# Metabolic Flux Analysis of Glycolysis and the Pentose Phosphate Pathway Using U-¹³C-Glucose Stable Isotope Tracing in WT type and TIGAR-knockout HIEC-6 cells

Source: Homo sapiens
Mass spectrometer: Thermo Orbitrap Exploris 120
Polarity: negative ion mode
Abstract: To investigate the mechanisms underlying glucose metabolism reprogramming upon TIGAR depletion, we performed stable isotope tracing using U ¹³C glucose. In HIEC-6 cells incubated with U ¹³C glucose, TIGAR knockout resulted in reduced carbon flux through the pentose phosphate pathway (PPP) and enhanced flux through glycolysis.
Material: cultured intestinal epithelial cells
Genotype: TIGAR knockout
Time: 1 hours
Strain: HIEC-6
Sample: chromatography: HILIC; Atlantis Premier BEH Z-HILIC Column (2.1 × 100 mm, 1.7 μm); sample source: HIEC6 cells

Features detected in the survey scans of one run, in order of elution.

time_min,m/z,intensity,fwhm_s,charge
3.38,182.8565,3.4e5,1,-
3.38,127.8736,2.3e5,1,-
3.38,180.8558,2.2e5,1,-
3.38,178.8569,2.0e5,1,-
3.38,606.9127,1.8e5,1,-
3.39,92.0345,7.2e5,1,-
3.39,100.9259,4.7e5,1,-
3.39,193.9791,2.9e5,10,-
3.39,142.9729,4.0e5,3,-
3.39,183.0663,2.0e5,2,-
3.40,140.9758,3.4e5,2,-
3.41,695.3326,2.3e5,4,-
3.42,223.0499,1.0e6,11,-
3.42,838.6713,2.3e5,7,-
3.42,840.0023,1.9e5,3,-
3.42,220.0495,1.9e5,4,-
3.43,137.8919,7.6e5,2,-
3.43,195.9761,3.5e5,8,-
3.43,165.8404,2.6e5,1,-
3.44,128.0317,4.7e5,3,-
3.44,694.6667,2.5e5,3,-
3.44,873.3409,1.8e5,5,-
3.44,92.0345,6.0e5,4,-
3.44,220.0930,3.3e5,2,-
3.44,980.0132,2.0e5,1,-
3.45,100.9259,5.5e5,3,-
3.45,696.6638,1.9e5,7,-
3.45,92.9280,1.4e6,4,-
3.45,137.8918,9.8e5,2,-
3.45,140.9759,4.5e5,8,-
3.45,162.8457,3.3e5,3,-
3.45,836.0090,3.0e5,4,-
3.45,158.8467,2.2e5,7,-
3.46,258.1095,1.1e6,2,1
3.46,87.9726,2.6e5,8,-
3.46,163.8455,2.1e5,3,-
3.46,97.9313,3.4e5,9,-
3.46,70.9461,3.2e5,11,-
3.46,872.6761,2.0e5,5,-
3.46,694.0011,2.0e5,9,-
3.46,697.3295,1.8e5,4,-
3.47,695.9982,2.5e5,5,-
3.47,836.6744,2.4e5,4,-
3.47,84.9512,1.9e5,6,-
3.47,132.9002,1.7e6,1,-
3.47,946.0095,2.8e5,2,-
3.48,92.9281,1.5e6,2,-
3.48,129.0324,3.2e5,5,-
3.48,136.8632,3.1e5,4,-
3.48,165.8324,2.1e5,2,-
3.48,101.9242,2.0e5,8,-
3.48,731.9995,1.7e5,2,-
3.48,137.8918,1.9e6,3,-
3.48,132.8679,9.2e5,5,-
3.48,163.8447,3.0e5,4,-
3.48,837.0069,2.2e5,4,-
3.48,784.3378,1.9e5,2,-
3.49,84.0455,2.4e5,5,-
3.49,209.9500,2.2e5,2,-
3.49,330.4812,1.9e5,4,-
3.49,94.9251,1.6e6,3,-
3.49,227.9606,3.6e5,3,-
3.49,117.0194,2.6e5,7,-
3.49,174.9469,2.0e5,7,-
3.50,72.9431,2.4e5,11,-
3.50,78.9590,1.1e6,5,-
3.50,130.8893,9.6e5,7,-
3.50,148.8638,2.1e5,5,-
3.50,93.0207,1.8e5,3,-
3.50,89.9697,1.8e5,11,-
3.51,194.9058,1.1e6,2,-
3.51,168.9893,3.8e5,23,-
3.51,142.0509,1.9e5,4,-
3.51,220.0930,1.1e6,3,-
3.51,202.0743,2.0e5,7,-
3.51,218.1034,2.0e5,9,-
3.52,199.8050,1.2e6,8,-
3.52,82.9541,5.4e5,8,-
3.52,134.8907,4.6e5,5,-
3.52,120.0316,2.5e5,21,-
3.52,217.0830,1.1e6,2,1
3.52,146.0459,9.1e5,3,-
3.52,146.8668,5.6e5,8,-
3.52,142.9729,5.1e5,7,-
3.52,80.9652,4.1e5,4,-
3.52,838.0053,3.5e5,3,-
3.52,265.0193,2.9e5,3,-
3.52,197.9579,2.8e5,3,-
3.52,74.0247,5.0e5,2,-
3.52,117.9287,3.6e5,5,-
3.52,312.9084,2.2e5,4,-
3.52,284.7749,1.9e5,2,-
3.53,174.8609,7.8e5,4,-
3.53,114.9493,6.7e5,5,-
3.53,116.0354,6.0e5,3,-
3.53,199.0724,2.5e5,3,-
3.53,156.9446,2.5e5,4,-
3.53,216.9649,2.0e5,3,-
3.53,195.8108,1.4e6,7,-
3.53,283.0298,1.1e6,5,-
